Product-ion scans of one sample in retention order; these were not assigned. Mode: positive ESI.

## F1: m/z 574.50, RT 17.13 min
>60% at m/z 558.296.
25-60% at m/z 559.300.
5-25% at m/z 104.107	184.073	496.342	499.221	518.321	557.286	560.298	562.296	566.328	567.315	568.337	570.355.

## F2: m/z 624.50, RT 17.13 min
>60% at m/z 616.173.
25-60% at m/z 617.178.
5-25% at m/z 534.295	557.161	558.164	614.176	618.181.
<5% at m/z 355.068	535.295	559.159	610.184	611.179	615.179	619.177.

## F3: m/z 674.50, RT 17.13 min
>60% at m/z 616.174.
25-60% at m/z 617.180	654.128.
5-25% at m/z 534.292	610.135	614.180	618.179	638.150	655.132	661.286	662.290	672.142.
<5% at m/z 661.174	663.403.

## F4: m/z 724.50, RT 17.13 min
>60% at m/z 534.294	655.134	701.134	703.571.
25-60% at m/z 184.073	611.144	616.177	617.184	654.140	656.135	702.145	704.574	718.443	722.123.

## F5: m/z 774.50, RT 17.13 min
>60% at m/z 534.295	616.171	767.452.
25-60% at m/z 518.328	535.297	751.474	752.462	768.463	769.450.
5-25% at m/z 475.226	617.183	758.221	759.221	766.437.

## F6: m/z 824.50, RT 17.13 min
>60% at m/z 534.295.
25-60% at m/z 518.321	535.298.
5-25% at m/z 475.221	519.319	536.292	558.285	616.174	617.184	806.569	807.504	808.507	810.515	820.589.

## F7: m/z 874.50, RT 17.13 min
>60% at m/z 534.294.
25-60% at m/z 616.174.
5-25% at m/z 475.222	518.321	535.291	536.296	617.180	618.188	851.488	851.757	861.998	868.444	869.439	872.514.

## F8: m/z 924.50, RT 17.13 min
>60% at m/z 534.292	616.175.
25-60% at m/z 535.297.
5-25% at m/z 475.221	518.322	536.294	558.297	617.175	654.126	903.450	907.960	917.511	920.275	922.333.

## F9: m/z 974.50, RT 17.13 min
>60% at m/z 534.292.
25-60% at m/z 535.292	616.175.
5-25% at m/z 475.220	496.340	518.324	519.325	536.296	558.290	617.179	954.594	956.592	964.315	966.531.

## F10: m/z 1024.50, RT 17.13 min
>60% at m/z 534.296.
25-60% at m/z 535.297	616.167	1014.650	1015.667.
5-25% at m/z 518.322	536.297	558.289	617.174	1008.445	1013.473	1013.657	1016.656	1017.691.

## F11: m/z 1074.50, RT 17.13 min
>60% at m/z 534.290.
25-60% at m/z 535.292.
5-25% at m/z 475.221	496.333	518.330	536.295	558.296	616.167	617.189	1052.602	1053.615	1054.528	1054.616	1059.674.

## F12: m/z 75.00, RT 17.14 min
>60% at m/z 59.049.
5-25% at m/z 51.023	53.001	53.037	55.052	58.063	60.046	60.080	61.028	63.996	69.043	70.063	73.067.
<5% at m/z 72.086.

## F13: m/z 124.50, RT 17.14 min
>60% at m/z 58.064	118.085.
25-60% at m/z 59.048	59.071	65.038	73.064.
5-25% at m/z 55.054	72.080	77.036	81.066	91.054	93.057	107.068	121.028.

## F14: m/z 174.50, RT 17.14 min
>60% at m/z 135.042	149.021	158.152.
25-60% at m/z 158.094.
5-25% at m/z 73.063	81.068	93.063	102.089	105.069	120.080	135.102	163.038	170.095	171.142.

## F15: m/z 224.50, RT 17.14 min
>60% at m/z 149.023	165.126	205.158.
25-60% at m/z 91.055	93.068	147.117	159.065	165.054	173.083	206.161	220.181.
5-25% at m/z 200.200	203.139	209.162.

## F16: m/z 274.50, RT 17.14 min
>60% at m/z 149.023	223.132.
5-25% at m/z 121.028	135.044	150.026	167.070	197.116	205.085	224.136	256.300	265.142.
<5% at m/z 57.070	209.117	266.148.

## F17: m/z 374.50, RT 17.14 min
>60% at m/z 149.022	351.192.
25-60% at m/z 85.027	293.208	295.228	325.239	337.268	353.203	355.163	365.226	365.283	366.286	367.174	368.171.

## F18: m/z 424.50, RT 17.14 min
>60% at m/z 422.329.
25-60% at m/z 397.315	403.242	405.262	408.324	409.327	415.324	421.237.
5-25% at m/z 133.092	341.022	361.264	398.309	403.311	410.292.

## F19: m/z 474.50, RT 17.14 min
>60% at m/z 184.071.
5-25% at m/z 124.999	185.074.
<5% at m/z 86.094	186.075	313.272.

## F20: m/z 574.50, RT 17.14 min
>60% at m/z 558.292.
25-60% at m/z 559.298.
5-25% at m/z 104.106	184.071	496.339	499.220	518.318	534.295	555.251	560.297	562.307	566.314	567.316	568.329.

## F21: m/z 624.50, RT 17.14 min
>60% at m/z 616.174.
25-60% at m/z 617.177.
5-25% at m/z 534.295	557.162	614.178	618.181.
<5% at m/z 355.069	475.223	558.164	610.182	611.187	612.177	615.185	619.183.

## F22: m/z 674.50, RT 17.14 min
>60% at m/z 616.172.
25-60% at m/z 617.174	654.128.
5-25% at m/z 534.290	610.136	614.180	618.178	638.151	655.126	661.173	661.283	662.284	672.147.
<5% at m/z 663.406.

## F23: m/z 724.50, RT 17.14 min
>60% at m/z 534.295	655.135	701.135	703.576.
25-60% at m/z 184.073	611.154	616.169	656.135	673.150	704.579	707.438.
5-25% at m/z 535.295	617.182	702.139.

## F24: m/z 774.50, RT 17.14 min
>60% at m/z 534.295	616.176	767.462	768.460.
25-60% at m/z 518.323	751.464	752.461	763.476.
5-25% at m/z 535.303	753.476	756.568	764.477	766.471	769.471.

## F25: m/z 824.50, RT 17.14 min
>60% at m/z 534.296.
25-60% at m/z 518.319	535.299	616.175.
5-25% at m/z 475.222	519.323	536.300	804.501	806.565	807.453	808.502	809.491	811.482	818.588.

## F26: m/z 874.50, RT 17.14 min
>60% at m/z 534.293	616.176.
25-60% at m/z 518.316.
5-25% at m/z 475.216	519.327	535.298	536.293	558.300	617.176	851.516	853.392	863.567	868.458	869.462.

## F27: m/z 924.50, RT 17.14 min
>60% at m/z 534.295.
25-60% at m/z 518.323	535.298	616.179	617.178.
5-25% at m/z 304.301	475.220	519.327	536.308	558.288	654.133	906.525	920.304	922.014.

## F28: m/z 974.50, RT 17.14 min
>60% at m/z 534.300.
25-60% at m/z 518.323	535.305.
5-25% at m/z 475.228	496.347	558.302	616.183	617.185	954.343	955.577	956.618	958.446	964.333	966.315.

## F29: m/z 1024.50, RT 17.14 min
>60% at m/z 534.296.
25-60% at m/z 616.178.
5-25% at m/z 475.220	518.329	535.301	536.303	558.309	617.180	1003.535	1013.667	1014.694	1015.657	1017.555	1022.563.

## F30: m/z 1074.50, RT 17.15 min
>60% at m/z 534.295.
25-60% at m/z 535.294.
5-25% at m/z 518.318	536.291	558.303	616.176	1053.458	1053.621	1056.655	1057.516	1062.306	1063.674	1067.472	1071.579.

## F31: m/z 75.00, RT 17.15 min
>60% at m/z 59.049.
5-25% at m/z 53.000	53.037	60.046	60.081	61.030	67.054	69.044	70.060.
<5% at m/z 55.052	58.025	65.035	68.045	72.078.

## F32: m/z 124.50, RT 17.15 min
>60% at m/z 118.084.
25-60% at m/z 58.064	59.049.
5-25% at m/z 59.071	65.037	72.080	73.064	91.051	93.061	105.067	114.088	119.087	121.027	122.094.

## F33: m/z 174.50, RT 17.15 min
>60% at m/z 158.153.
25-60% at m/z 135.043	149.022	162.109	163.035.
5-25% at m/z 65.038	73.063	77.038	91.052	105.069	135.105	151.110	163.121	172.105.

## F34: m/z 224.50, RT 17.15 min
>60% at m/z 149.024	165.128	205.160.
25-60% at m/z 93.069	220.182.
5-25% at m/z 73.064	77.039	91.054	119.085	145.103	165.057	173.082	221.207	222.111.

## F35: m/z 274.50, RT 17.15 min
>60% at m/z 149.024	223.133.
5-25% at m/z 121.028	135.044	150.026	153.053	205.086	224.138	256.302	265.144	270.298.
<5% at m/z 57.070	167.072	197.119.

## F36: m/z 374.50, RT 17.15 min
>60% at m/z 149.020	351.191.
25-60% at m/z 85.027	293.211	325.237	339.252	355.070	365.228	365.287	367.195	371.119	372.311.
5-25% at m/z 129.054	135.113.

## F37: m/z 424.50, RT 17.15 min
>60% at m/z 422.329.
25-60% at m/z 397.307	403.252	408.322	409.330	421.240.
5-25% at m/z 112.896	185.117	403.333	406.288	411.260	415.324	419.228	422.240.

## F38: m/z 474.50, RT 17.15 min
>60% at m/z 184.072.
5-25% at m/z 124.999	185.075.
<5% at m/z 86.097	186.077	313.274.

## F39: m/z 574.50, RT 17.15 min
>60% at m/z 558.297.
25-60% at m/z 499.219	559.300.
5-25% at m/z 104.106	184.074	496.339	518.322	534.294	555.250	560.302	567.314	568.346	569.335	570.354.

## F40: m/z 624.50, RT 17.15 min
>60% at m/z 616.177.
25-60% at m/z 617.181.
5-25% at m/z 534.293	557.161	610.185	614.182	618.183.
<5% at m/z 355.068	558.160	611.186	612.187	615.181	619.177.

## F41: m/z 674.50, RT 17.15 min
>60% at m/z 616.179.
25-60% at m/z 617.179	654.137.
5-25% at m/z 534.298	610.147	614.181	618.181	638.161	655.129	661.289	672.148.
<5% at m/z 535.299	615.187	662.296.

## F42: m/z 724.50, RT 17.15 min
>60% at m/z 655.129.
25-60% at m/z 184.072	534.290	616.175	656.132	701.137	702.139	703.577	704.583	707.436	719.450.
5-25% at m/z 611.147	654.143	708.419.

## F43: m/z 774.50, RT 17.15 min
>60% at m/z 534.292	616.175	767.461.
25-60% at m/z 617.184	751.464	752.453	768.460.
5-25% at m/z 518.325	535.296	758.227	759.231	760.208	763.494	772.480.

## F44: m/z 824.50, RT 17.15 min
>60% at m/z 534.293.
25-60% at m/z 518.320	535.299	616.167.
5-25% at m/z 519.326	536.293	617.177	802.468	806.570	807.503	808.506	809.496	813.440	818.559.

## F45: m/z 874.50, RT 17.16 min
>60% at m/z 534.294.
25-60% at m/z 518.318	535.299	616.177	617.170.
5-25% at m/z 475.219	496.335	536.292	558.293	851.275	855.511	868.446	869.469	872.451.

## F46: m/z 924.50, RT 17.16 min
>60% at m/z 534.298	616.179.
25-60% at m/z 518.326	535.300	617.180.
5-25% at m/z 304.305	475.220	496.339	536.307	905.953	906.534	918.617	918.666	921.522.

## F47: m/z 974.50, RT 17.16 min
>60% at m/z 534.299.
25-60% at m/z 616.173.
5-25% at m/z 475.220	496.343	518.328	535.296	536.303	617.179	955.387	964.341	964.560	967.335	967.492	968.387.

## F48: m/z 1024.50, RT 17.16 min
>60% at m/z 534.299.
25-60% at m/z 535.302	616.177	1013.666.
5-25% at m/z 475.218	496.344	518.324	536.300	617.179	1002.122	1014.498	1014.651	1015.683	1016.676.

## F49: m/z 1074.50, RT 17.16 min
>60% at m/z 534.292.
25-60% at m/z 535.293	616.176.
5-25% at m/z 518.325	536.291	558.290	1052.675	1057.655	1058.548	1060.360	1061.652	1063.532	1069.452	1070.681.

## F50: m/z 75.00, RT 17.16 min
>60% at m/z 59.050.
25-60% at m/z 69.045.
5-25% at m/z 51.023	53.003	53.041	55.052	58.064	60.044	60.082	61.034	70.068.
<5% at m/z 58.029	58.042	73.065.

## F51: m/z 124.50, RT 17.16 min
>60% at m/z 118.085.
25-60% at m/z 58.064.
5-25% at m/z 59.048	59.072	65.037	72.079	73.064	77.038	81.069	114.089	117.091	119.087	121.029	122.095.

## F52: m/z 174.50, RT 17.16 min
>60% at m/z 149.024	158.153.
25-60% at m/z 135.045	135.108.
5-25% at m/z 57.071	73.065	81.070	93.063	102.092	107.051	117.061	121.029	162.117	163.042.

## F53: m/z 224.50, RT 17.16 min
>60% at m/z 149.024	165.129	205.158.
25-60% at m/z 159.067	165.056	206.165	220.185.
5-25% at m/z 81.072	93.071	145.102	207.167	217.106	219.174	222.116.

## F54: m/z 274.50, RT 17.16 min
>60% at m/z 149.023	223.132.
5-25% at m/z 135.042	150.026	167.069	205.086	224.134	256.296	265.141.
<5% at m/z 57.069	121.027	153.053	251.198	270.310.

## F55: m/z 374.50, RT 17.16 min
>60% at m/z 85.028	149.023	351.195.
25-60% at m/z 147.118	293.211	339.256	353.233	354.282	355.077	365.284	367.216	371.235	371.319	372.318.

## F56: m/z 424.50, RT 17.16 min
>60% at m/z 422.326.
25-60% at m/z 133.087	343.262	397.311	398.315	403.257	408.326	409.324	410.306	413.298	415.318	421.231.
5-25% at m/z 391.304	400.338.

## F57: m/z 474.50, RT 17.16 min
>60% at m/z 184.071.
5-25% at m/z 124.998	185.075.
<5% at m/z 86.095	186.076	313.271	341.015.

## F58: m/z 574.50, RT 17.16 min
>60% at m/z 558.295.
25-60% at m/z 499.216	559.297.
5-25% at m/z 104.106	184.072	496.335	518.314	534.297	557.279	560.302	561.242	568.336	569.325	570.351.

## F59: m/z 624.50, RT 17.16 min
>60% at m/z 616.173.
25-60% at m/z 617.177.
5-25% at m/z 534.293	557.161	610.188	614.182	618.179.
<5% at m/z 355.069	535.299	558.163	611.188	612.180	615.182	619.174.

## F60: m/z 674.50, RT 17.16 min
>60% at m/z 616.177.
25-60% at m/z 617.182	654.135.
5-25% at m/z 534.296	610.138	614.182	618.180	638.158	655.134	661.285	662.289	672.146.
<5% at m/z 227.200	661.176.

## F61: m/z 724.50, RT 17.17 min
>60% at m/z 184.073	534.294	616.168	655.134	701.141	703.569.
25-60% at m/z 227.201	611.151	656.132	702.147	704.573	707.434	708.436	709.437.

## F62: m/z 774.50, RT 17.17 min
>60% at m/z 534.291	616.172	767.453.
25-60% at m/z 475.221	518.321	535.293	617.175	751.461	752.461	768.477.
5-25% at m/z 758.219	759.226	760.224	763.487.

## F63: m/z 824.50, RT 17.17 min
>60% at m/z 534.295.
25-60% at m/z 518.321	535.297	616.181	808.496.
5-25% at m/z 475.217	519.322	536.295	617.178	804.535	806.568	817.433	818.574	819.586.

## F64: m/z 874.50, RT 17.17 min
>60% at m/z 534.298.
25-60% at m/z 518.325	535.296	616.176	617.175.
5-25% at m/z 475.227	536.306	851.289	856.544	862.609	868.504	869.459	871.512	874.488.

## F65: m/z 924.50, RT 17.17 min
>60% at m/z 534.294	616.176.
25-60% at m/z 535.295.
5-25% at m/z 304.300	475.230	518.324	536.297	558.285	617.180	654.121	902.452	904.409	915.469	921.508.

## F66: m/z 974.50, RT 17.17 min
>60% at m/z 534.296.
5-25% at m/z 475.224	496.342	518.319	519.328	535.298	536.299	616.192	654.131	956.608	962.569	967.312	967.445	970.489.

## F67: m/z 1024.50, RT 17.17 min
>60% at m/z 534.291	616.168.
5-25% at m/z 518.318	535.290	536.300	558.295	617.181	1002.305	1003.637	1013.657	1014.471	1014.637	1015.652	1016.660.

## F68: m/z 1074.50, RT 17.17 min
>60% at m/z 534.298.
25-60% at m/z 535.300.
5-25% at m/z 518.320	558.291	616.177	1054.652	1056.627	1060.345	1061.688	1064.528	1068.597	1069.580	1070.604	1071.396.

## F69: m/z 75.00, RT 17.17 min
>60% at m/z 59.050.
5-25% at m/z 53.002	53.039	60.050	60.081	61.030	69.046	70.068.
<5% at m/z 51.021	52.032	55.055	56.049	72.045	72.080.

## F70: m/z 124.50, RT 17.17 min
>60% at m/z 118.087.
25-60% at m/z 58.066	59.049	73.065.
5-25% at m/z 57.071	59.072	65.039	72.080	77.038	108.081	114.091	119.090	121.032	122.093.

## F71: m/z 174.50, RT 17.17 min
>60% at m/z 149.024	158.154.
25-60% at m/z 107.050	135.045	150.029	162.116.
5-25% at m/z 93.067	133.067	135.109	149.116	158.101	159.162	163.038	172.089.

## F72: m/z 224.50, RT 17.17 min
>60% at m/z 149.023	165.128	205.157.
25-60% at m/z 93.071	159.066	165.061	207.167	217.110	220.180.
5-25% at m/z 77.039	119.085	121.065	203.137	219.176.

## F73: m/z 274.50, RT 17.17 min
>60% at m/z 149.022	223.132.
5-25% at m/z 135.043	150.025	205.083	224.134	256.297	265.142.
<5% at m/z 57.069	121.027	153.054	167.068	197.118	270.313.

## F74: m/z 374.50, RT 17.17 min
>60% at m/z 85.028	149.024	351.199.
25-60% at m/z 133.097	144.102	266.999	337.277	339.256	352.209	355.078	365.231	365.291	367.219.
5-25% at m/z 353.203.

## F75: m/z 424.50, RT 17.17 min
>60% at m/z 408.320	422.330.
25-60% at m/z 133.088	147.082	375.295	388.260	397.314	403.251	406.277	409.330	411.268	415.323	419.231	421.234.

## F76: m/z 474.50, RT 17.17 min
>60% at m/z 184.071.
5-25% at m/z 185.075.
<5% at m/z 86.095	124.999	186.076	313.273.

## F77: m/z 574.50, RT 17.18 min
>60% at m/z 558.294.
25-60% at m/z 559.297.
5-25% at m/z 184.072	496.341	499.223	518.328	534.293	555.210	560.302	562.308	565.347	568.348	569.327	572.436.

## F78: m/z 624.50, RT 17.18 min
>60% at m/z 616.174.
25-60% at m/z 617.180.
5-25% at m/z 534.295	557.162	610.182	614.176	618.179.
<5% at m/z 355.069	558.169	611.184	612.179	615.180	619.176	619.375.

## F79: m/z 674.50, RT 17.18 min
>60% at m/z 616.179.
25-60% at m/z 617.183	654.136.
5-25% at m/z 534.299	610.147	614.183	618.188	638.166	655.139	661.281	662.285	672.146.
<5% at m/z 535.304	663.406.

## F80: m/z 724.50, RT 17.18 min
>60% at m/z 534.295	655.137	701.137	703.576.
25-60% at m/z 184.072	616.173	617.179	654.132	656.135	702.146	704.570	707.435	719.458	720.476.

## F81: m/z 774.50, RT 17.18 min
>60% at m/z 534.292	616.173	767.448.
25-60% at m/z 518.325	535.300	751.466	752.468	753.460	757.377	763.499	769.426.
5-25% at m/z 759.212	762.539	768.482.

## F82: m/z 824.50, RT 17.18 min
>60% at m/z 534.291.
25-60% at m/z 518.321	535.293	616.182.
5-25% at m/z 475.215	519.319	536.302	806.425	806.566	807.507	808.499	810.460	817.467	818.567.

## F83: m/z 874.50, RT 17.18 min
>60% at m/z 534.298	616.178.
25-60% at m/z 518.320	535.301	617.180.
5-25% at m/z 475.229	536.300	577.514	579.532	850.766	852.515	852.810	854.540	872.001.

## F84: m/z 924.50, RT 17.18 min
>60% at m/z 534.296.
25-60% at m/z 535.296	616.178	617.179.
5-25% at m/z 304.298	475.224	518.321	519.319	536.295	654.135	904.585	906.274	916.544	922.323.

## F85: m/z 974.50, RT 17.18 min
>60% at m/z 534.297.
25-60% at m/z 518.317	535.302.
5-25% at m/z 475.216	496.335	536.296	616.184	617.181	954.484	960.377	962.615	963.368	964.315	966.339.

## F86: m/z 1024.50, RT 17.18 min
>60% at m/z 534.294	616.177.
25-60% at m/z 535.293	617.185	1013.650.
5-25% at m/z 475.225	518.314	536.303	1002.598	1004.293	1006.368	1009.406	1015.723	1022.560.

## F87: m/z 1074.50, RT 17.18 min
>60% at m/z 534.296.
25-60% at m/z 535.302	1053.685.
5-25% at m/z 518.315	616.175	617.183	1052.725	1054.615	1055.599	1057.670	1060.427	1062.355	1062.527	1063.517.

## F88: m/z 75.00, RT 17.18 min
>60% at m/z 59.049.
5-25% at m/z 51.021	53.000	58.067	60.045	60.080	61.038	69.044.
<5% at m/z 52.020	56.047	61.026	68.051	70.064	72.080.

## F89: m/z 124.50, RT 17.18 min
>60% at m/z 58.066	118.087.
25-60% at m/z 59.049.
5-25% at m/z 59.072	60.047	65.040	72.082	73.066	77.039	93.056	107.076	109.011	121.028	122.093.

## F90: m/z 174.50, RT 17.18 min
>60% at m/z 149.026	158.154.
25-60% at m/z 117.062	135.043	135.099.
5-25% at m/z 59.049	73.064	77.040	131.076	133.067	146.096	156.083	158.094	162.114.

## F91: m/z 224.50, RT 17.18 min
>60% at m/z 149.020	205.157.
25-60% at m/z 91.054	93.068	159.065	165.054	165.125	193.158	200.197	217.108	220.183	222.108.
5-25% at m/z 55.054	95.084.

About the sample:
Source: Homo sapiens
MS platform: TripleTOF 5600+
Material: serum
Method: SWATH positive mode
Clinical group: NASH with hepatocellular carcinoma
Project: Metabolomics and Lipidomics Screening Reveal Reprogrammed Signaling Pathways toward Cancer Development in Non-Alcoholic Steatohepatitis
